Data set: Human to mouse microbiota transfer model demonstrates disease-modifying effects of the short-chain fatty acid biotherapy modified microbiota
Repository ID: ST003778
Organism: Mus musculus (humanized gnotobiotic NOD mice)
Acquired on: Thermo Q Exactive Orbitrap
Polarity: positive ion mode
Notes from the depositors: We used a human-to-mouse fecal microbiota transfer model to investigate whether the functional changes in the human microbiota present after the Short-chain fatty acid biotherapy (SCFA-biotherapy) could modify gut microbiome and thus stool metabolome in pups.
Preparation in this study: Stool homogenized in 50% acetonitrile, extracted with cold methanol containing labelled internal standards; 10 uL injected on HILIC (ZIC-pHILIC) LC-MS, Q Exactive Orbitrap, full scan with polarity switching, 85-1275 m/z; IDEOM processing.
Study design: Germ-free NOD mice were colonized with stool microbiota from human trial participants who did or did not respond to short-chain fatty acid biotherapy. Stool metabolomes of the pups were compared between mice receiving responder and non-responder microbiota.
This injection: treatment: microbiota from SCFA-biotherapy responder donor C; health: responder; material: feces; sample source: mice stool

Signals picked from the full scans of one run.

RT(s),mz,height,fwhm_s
652,205.0824,3.6e6,16
652,175.0795,3.1e6,15
652,146.0716,2.6e6,23
652,324.1116,2.1e6,10
652,244.1549,1.6e6,20
652,499.1274,1.5e6,10
652,260.1028,1.3e6,13
652,208.1177,1.2e6,18
652,333.1150,1.2e6,16
652,348.1558,1.1e6,13
652,271.0811,1.1e6,30
652,390.1296,1.1e6,9
652,141.1138,1.0e6,84
652,127.0393,9.9e5,27
652,352.1503,9.8e5,9
653,295.1423,4.7e6,14
653,208.0933,4.1e6,7
653,187.0583,3.4e6,17
653,214.1191,3.1e6,18
653,208.0231,2.9e6,5
653,214.1080,2.1e6,25
653,248.1496,2.1e6,18
653,138.0432,1.8e6,15
653,342.1554,1.4e6,16
653,266.1603,1.3e6,31
653,323.1233,1.0e6,6
654,217.1185,5.1e6,27
654,225.0987,4.5e6,17
654,301.0897,3.8e6,32
654,266.0888,2.6e6,24
654,288.1433,2.4e6,19
654,227.0641,1.8e6,12
654,368.1465,1.7e6,17
654,334.1769,1.7e6,17
654,396.1782,1.2e6,9
654,206.1393,1.1e6,18
654,336.1205,1.0e6,10
655,219.0878,1.8e6,19
655,313.0525,1.8e6,13
655,349.1516,1.7e6,14
655,225.1231,1.1e6,31
655,398.1677,1.0e6,17
656,326.1715,1.2e6,17
656,383.1822,1.1e6,47
657,196.1084,2.9e6,15
657,362.1561,1.0e6,13
657,579.2030,1.0e6,11
658,290.0864,4.5e6,15
658,324.1300,2.9e6,33
658,371.1569,1.4e6,31
658,262.0928,1.2e6,34
658,283.0913,1.2e6,21
658,185.0643,1.1e6,30
658,256.0934,1.1e6,48
659,225.1125,2.4e6,15
659,319.1501,2.1e6,18
659,312.1561,1.6e6,13
659,400.1812,1.4e6,25
659,421.1586,1.4e6,25
659,276.1202,1.3e6,23
660,86.0965,4.5e6,16
660,215.1031,2.5e6,17
660,305.1500,1.7e6,17
660,179.1071,1.6e6,17
660,304.1759,1.5e6,18
660,415.1826,1.4e6,8
660,169.0693,1.1e6,14
660,260.1496,4.4e6,15
660,178.0715,3.4e6,21
660,148.0608,2.9e6,14
660,255.0974,1.9e6,47
660,384.1888,1.8e6,16
660,172.0721,1.1e6,12
661,265.1052,3.8e6,13
661,399.1757,3.5e6,20
661,261.1087,3.4e6,16
661,227.1142,1.7e6,15
661,227.0532,9.7e5,17
662,243.1230,4.1e6,15
662,176.1286,2.6e6,24
662,311.1598,1.5e6,31
662,353.1710,1.4e6,32
662,297.1812,1.3e6,18
662,92.1104,1.2e6,16
662,200.0540,1.0e6,14
663,375.1918,4.4e6,18
663,243.0978,1.6e6,43
663,258.1457,1.1e6,11
663,285.1575,1.0e6,11
664,203.1032,1.4e6,49
664,565.1564,1.4e6,28
665,447.1551,1.2e6,17
665,147.0767,1.0e6,18
666,255.1457,1.0e6,21
667,183.0746,3.8e6,16
667,176.0922,3.4e6,20
667,174.1241,3.1e6,12
667,236.0671,1.5e6,11
667,291.1060,1.1e6,37
667,172.0973,1.1e6,58
667,323.1606,1.0e6,20
668,236.0923,4.5e6,20
668,252.0869,4.0e6,17
668,211.1061,3.9e6,18
668,210.0766,2.7e6,43
668,225.0874,2.2e6,36
668,289.0913,2.1e6,41
668,334.0921,1.9e6,15
668,285.1443,1.5e6,66
668,278.1501,1.3e6,34
668,292.1657,1.2e6,19
668,180.1161,1.2e6,15
669,270.1457,1.0e6,37
669,322.1761,1.0e6,14
670,100.0758,1.6e6,22
670,372.1814,1.1e6,13
670,170.0928,1.0e6,15
670,273.1077,2.9e6,23
670,209.0924,1.2e6,35
670,284.0747,1.1e6,35
670,359.1447,9.9e5,32
671,315.1577,2.1e6,13
671,274.1283,1.6e6,47
671,277.1036,1.5e6,45
671,387.1871,1.4e6,17
671,265.1552,1.3e6,17
671,428.1778,9.9e5,15
672,344.1499,2.8e6,10
672,190.0715,1.4e6,29
672,118.0779,1.1e6,6
673,288.2286,5.0e6,16
673,188.1034,3.7e6,18
673,202.1081,3.5e6,55
673,472.1996,1.5e6,15
673,184.0335,1.3e6,8
673,191.0490,1.0e6,15
674,112.0508,2.6e6,16
674,211.0948,1.8e6,14
674,289.1739,1.4e6,18
674,327.0962,1.1e6,16
674,281.1618,1.0e6,17
674,553.2628,9.6e5,16
675,256.1297,2.6e6,37
675,104.1070,1.7e6,15
675,119.0553,1.4e6,14
675,358.1630,1.0e6,34
676,271.1288,2.5e6,57
676,195.1134,2.2e6,16
676,145.1198,2.1e6,8
676,236.1284,1.8e6,15
676,287.1630,1.5e6,14
676,214.0825,1.2e6,25
677,158.0928,4.1e6,15
677,280.1659,1.8e6,16
677,310.1405,1.1e6,22
678,191.1032,3.7e6,29
678,343.1986,1.7e6,20
678,346.1494,1.7e6,20
678,302.2080,1.4e6,13
678,184.0955,1.3e6,8
678,375.1577,1.2e6,42
678,495.1815,1.1e6,13
679,245.1613,3.9e6,17
679,259.0794,1.2e6,32
679,332.1485,1.0e6,27
680,333.1162,5.0e6,11
680,357.1649,2.0e6,38
680,353.1338,1.1e6,48
680,359.2405,1.0e6,16
681,104.0530,2.8e6,14
681,415.1821,1.4e6,27
681,341.1703,1.3e6,37
681,379.2959,9.9e5,4
681,296.0739,1.8e6,16
682,336.1922,1.3e6,18
682,159.0769,1.2e6,18
682,257.1247,1.2e6,40
682,483.2469,1.2e6,15
682,333.1560,1.1e6,14
683,468.1713,1.4e6,20
684,216.0984,5.2e6,38
684,277.1185,3.6e6,16
684,565.7668,1.7e6,20
684,303.1380,1.6e6,32
684,182.1028,1.6e6,16
684,314.1722,1.4e6,17
684,157.0976,1.2e6,19
684,138.0490,1.2e6,12
684,350.1377,1.2e6,44
684,187.0585,1.2e6,17
684,203.0924,1.0e6,28
685,321.1449,1.1e6,30
685,302.1227,1.0e6,6
686,251.1396,1.8e6,15
686,345.1304,1.5e6,19
686,344.0919,1.4e6,17
686,241.1070,1.4e6,24
686,263.0893,1.3e6,17
686,217.0690,9.8e5,40
687,186.0879,2.5e6,17
687,111.0554,2.4e6,17
687,375.2241,1.3e6,43
687,331.0994,1.1e6,68
688,236.1497,3.0e6,15
689,342.1769,9.9e5,21
689,223.0938,9.5e5,16
690,391.1876,1.6e6,22
691,280.1403,3.4e6,48
691,206.0666,2.9e6,17
691,221.0928,1.4e6,19
691,226.0823,1.0e6,28
691,335.1348,9.6e5,8
692,180.0773,2.9e6,14
692,286.1412,2.5e6,23
692,315.1177,2.1e6,24
692,231.1342,1.7e6,19
692,241.0821,1.4e6,18
692,329.1712,1.0e6,28
693,343.1630,5.3e6,21
693,224.0923,3.0e6,34
693,178.1079,2.1e6,39
693,277.1396,1.8e6,28
693,299.1222,1.7e6,22
693,375.1876,1.7e6,36
693,276.1437,1.6e6,31
693,227.0795,1.0e6,15
693,170.9704,9.7e5,11
693,142.0867,9.6e5,25
693,305.1350,9.6e5,31
694,276.1203,1.3e6,26
695,173.0562,1.1e6,18
695,369.1664,9.9e5,56
696,206.1026,5.2e6,41
696,320.1636,2.6e6,15
696,215.1396,1.4e6,34
696,189.1377,1.2e6,10
697,313.1388,1.3e6,36
697,298.1146,1.2e6,20
697,265.6562,1.2e6,18
697,388.1224,9.9e5,37
698,189.0761,4.0e6,24
698,251.1030,3.3e6,19
698,293.1136,3.1e6,28
698,303.0650,1.3e6,17
698,189.1061,1.2e6,18
698,240.1233,1.1e6,21
698,189.1523,1.0e6,6
698,262.1487,9.8e5,19
699,140.0822,2.2e6,16
699,284.1122,1.4e6,85
699,373.1600,1.0e6,39
700,148.0972,4.0e6,35
700,173.1289,2.6e6,13
700,197.0927,1.9e6,24
700,355.1627,1.5e6,26
700,409.1716,1.1e6,35
701,138.0553,3.1e6,23
701,414.2029,2.9e6,16
701,274.1043,2.2e6,16
701,316.1379,1.5e6,46
701,233.1132,1.5e6,17
701,289.1126,1.3e6,34
701,332.1325,9.6e5,33
702,203.1396,1.0e6,21
702,291.1299,1.0e6,23
703,185.0643,4.5e6,38
703,214.1080,1.9e6,23
703,270.1091,1.3e6,25
703,654.3103,1.0e6,20
704,310.1768,1.1e6,20
704,385.1725,1.0e6,34
705,379.1983,2.9e6,17
705,222.1341,1.2e6,30
706,184.1085,3.2e6,16
706,227.1143,2.0e6,16
707,341.2071,5.2e6,17
707,323.0962,1.6e6,25
707,310.0908,1.0e6,68
707,313.1027,9.8e5,47
708,213.0875,2.3e6,15
708,224.1133,2.0e6,70
709,330.1159,3.4e6,57
709,319.1505,1.2e6,22
709,337.1407,1.1e6,23
709,346.1614,1.0e6,42
710,297.1054,3.5e6,48
710,305.1237,2.0e6,13
710,382.1618,1.4e6,17
710,342.2105,1.0e6,15
711,301.1150,3.1e6,29
711,198.1243,2.1e6,16
711,348.1766,1.2e6,27
712,230.1393,3.9e6,17
712,175.0720,3.0e6,16
712,287.1372,1.6e6,17
712,202.1192,1.6e6,17
712,389.2057,1.0e6,17
712,351.1764,1.0e6,19
713,220.0821,1.8e6,38
714,294.1205,4.5e6,23
714,222.0548,1.8e6,15
714,298.1404,1.0e6,14
714,228.0984,3.1e6,24
714,316.1019,1.5e6,21
714,318.1670,1.5e6,26
714,301.1386,1.4e6,46
714,264.1448,9.8e5,33
715,146.0815,1.5e6,17
716,183.0658,3.1e6,16
717,313.1526,2.6e6,18
717,133.1106,1.4e6,42
718,330.1541,4.6e6,45
718,238.0714,3.8e6,27
718,165.0551,3.1e6,16
718,206.0452,2.5e6,37
718,261.1088,2.3e6,18
718,273.1073,2.3e6,47
718,258.1338,2.0e6,19
718,224.0558,1.5e6,15
718,419.1786,1.1e6,22
718,311.1604,9.6e5,22
719,288.2039,3.0e6,29
719,336.0671,1.5e6,44
719,416.2622,1.5e6,17
719,329.0844,1.2e6,55
719,427.1831,1.0e6,23
719,208.6351,9.9e5,20
720,285.0545,1.1e6,13
721,253.0820,1.5e6,16
722,246.0974,3.2e6,66
722,209.1396,2.8e6,14
722,243.1076,1.6e6,20
722,358.1619,1.1e6,27
722,249.0114,9.7e5,15
723,292.1032,3.3e6,48
723,104.0708,1.7e6,24
723,386.1492,1.2e6,17
723,317.1345,9.7e5,61
724,234.0777,4.8e6,145
724,213.1239,4.0e6,50
724,144.0770,2.5e6,13
724,177.0875,2.0e6,55
724,289.1758,2.0e6,17
724,331.1285,1.8e6,37
724,185.0927,1.3e6,25
724,417.1973,1.0e6,18
725,204.1237,3.5e6,28
725,260.1972,2.7e6,21
725,399.1855,1.7e6,19
725,347.1241,2.8e6,36
725,217.1553,1.3e6,20
726,170.0928,3.7e6,17
726,304.1389,2.0e6,18
726,196.0610,1.9e6,39
726,279.1317,1.2e6,25
726,246.0611,1.1e6,13
726,218.1391,1.0e6,33
727,168.0659,4.6e6,16
727,284.1367,1.3e6,13
727,295.0920,1.2e6,33
727,209.0540,9.8e5,17
728,325.1004,3.7e6,23
728,187.0719,3.5e6,16
728,204.0983,1.7e6,34
728,208.0821,1.4e6,19
729,164.0459,1.6e6,24
729,401.1676,1.5e6,61
729,323.6530,1.4e6,16
729,235.1081,1.0e6,11
730,363.1407,1.4e6,17
730,195.0246,1.1e6,19
731,203.1032,4.7e6,20
731,316.1513,1.3e6,36
731,247.0793,1.1e6,46
731,159.0768,1.1e6,31
732,310.1146,2.2e6,19
732,287.1605,1.5e6,16
732,405.1631,1.1e6,70
732,163.0605,1.0e6,25
733,242.1140,2.6e6,35
733,228.0333,1.6e6,23
733,352.1508,1.3e6,26
733,348.0988,1.0e6,33
733,132.0972,9.6e5,13
734,304.1528,2.7e6,40
734,275.0745,1.3e6,24
734,276.1073,1.3e6,19
735,341.1479,2.2e6,18
735,339.1540,1.3e6,21
735,410.1668,1.2e6,47
735,271.1409,3.6e6,18
735,194.1029,1.3e6,23
735,280.1043,1.1e6,26
736,200.0925,2.7e6,23
736,425.1773,2.2e6,17
736,147.0767,1.7e6,18
736,343.1439,1.2e6,17
736,225.0744,1.2e6,36
737,399.1794,1.5e6,17
737,383.0432,1.3e6,16
